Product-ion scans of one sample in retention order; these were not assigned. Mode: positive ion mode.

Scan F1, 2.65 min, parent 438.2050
m/z	интенсивность
109.0256	45
207.1268	51
217.0342	74
226.1458	71
231.0436	65
231.0682	49
231.0851	64
232.0450	80
244.1478	102
244.1556	211
258.1669	60
262.1658	1000
263.1706	149
323.1481	64

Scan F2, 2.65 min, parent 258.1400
m/z	интенсивность
72.0555	113
81.0311	97
81.0370	121
83.0886	108
96.0490	80
97.0290	150
108.0461	1000
112.0799	92
114.0941	99
126.0581	90
140.0705	306
144.0701	83
158.0821	72
240.1594	70

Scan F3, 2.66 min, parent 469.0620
m/z	интенсивность
162.9559	120
171.0287	55
204.9653	1000
229.0832	67
229.0962	70
246.1135	83
263.0096	458
264.0128	55
264.0212	53
264.1347	119
276.9829	38
307.1523	42
437.0705	38
452.1445	39

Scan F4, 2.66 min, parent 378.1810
m/z	интенсивность
83.0509	75
185.0737	233
201.0499	62
210.1467	104
228.1593	1000
228.1700	374
229.1645	135
229.1741	89
235.1006	75
239.0433	69
316.0864	61
334.1258	75
360.2057	361
361.2076	79

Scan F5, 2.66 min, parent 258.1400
m/z	интенсивность
81.0302	100
81.0357	197
83.0846	64
97.0328	146
99.0420	71
108.0450	1000
110.0621	77
112.1110	66
140.0676	87
140.0768	118
200.1318	67
226.1426	65
240.1557	170
240.1675	238

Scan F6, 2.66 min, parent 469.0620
m/z	интенсивность
162.9556	146
170.0699	106
186.9914	83
204.9641	1000
229.0674	104
246.0441	106
263.0088	890
264.0146	95
264.1285	178
292.1791	143
294.1619	270
328.1515	150
340.0707	83
344.0973	143

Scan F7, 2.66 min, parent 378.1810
m/z	интенсивность
112.1123	73
131.0576	46
143.0491	44
151.0354	66
169.0838	61
173.0004	55
210.1501	190
211.0476	43
218.0583	47
228.1588	1000
229.0759	61
275.0713	61
334.1731	50
360.2065	138

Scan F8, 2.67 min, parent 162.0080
m/z	интенсивность
77.0412	140
80.0502	286
91.0548	277
101.0414	240
103.0582	104
116.0520	138
117.0555	199
118.0643	438
118.0730	197
120.0836	117
128.0495	1000
129.0508	114
130.0680	265
146.0954	148

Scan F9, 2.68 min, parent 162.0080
m/z	интенсивность
80.0498	363
91.0581	382
101.0346	195
116.0498	449
117.0554	510
117.0637	514
118.0643	848
118.0757	197
120.0816	256
128.0506	1000
128.0600	230
130.0643	263
144.0470	214
146.0972	261

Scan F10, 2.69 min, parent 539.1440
m/z	интенсивность
145.0538	24
212.9981	33
213.0081	42
231.0170	171
259.0782	24
271.0519	23
289.0623	1000
290.0643	140
321.1567	42
365.1075	27
365.1229	44
369.0531	27
373.0843	23
510.2326	33

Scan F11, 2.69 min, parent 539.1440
m/z	интенсивность
191.0594	48
213.0024	104
213.0211	38
231.0180	218
254.0893	35
268.9997	39
287.0666	43
289.0609	1000
290.0555	66
347.1084	60
356.1621	41
365.1129	225
445.1015	50
463.1164	67

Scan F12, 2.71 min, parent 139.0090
m/z	интенсивность
56.9687	32
65.0383	365
65.0441	104
66.0354	57
79.0534	38
80.9441	36
93.0351	485
93.0555	32
94.0289	624
94.0353	385
94.0728	38
121.0302	1000
122.0604	62
134.0551	32

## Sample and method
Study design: Root exudates of about 19 cover crop species were profiled by untapped LC-MS/MS in data-dependent acquisition mode. Each species has about three replicates, alongside pooled QC and blank samples. The design supports comparing exudate profiles between species.
Preparation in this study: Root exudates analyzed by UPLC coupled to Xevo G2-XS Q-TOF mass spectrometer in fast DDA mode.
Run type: pooled QC
Dataset: CoverCrop RootExudates LCMS/MS DDA
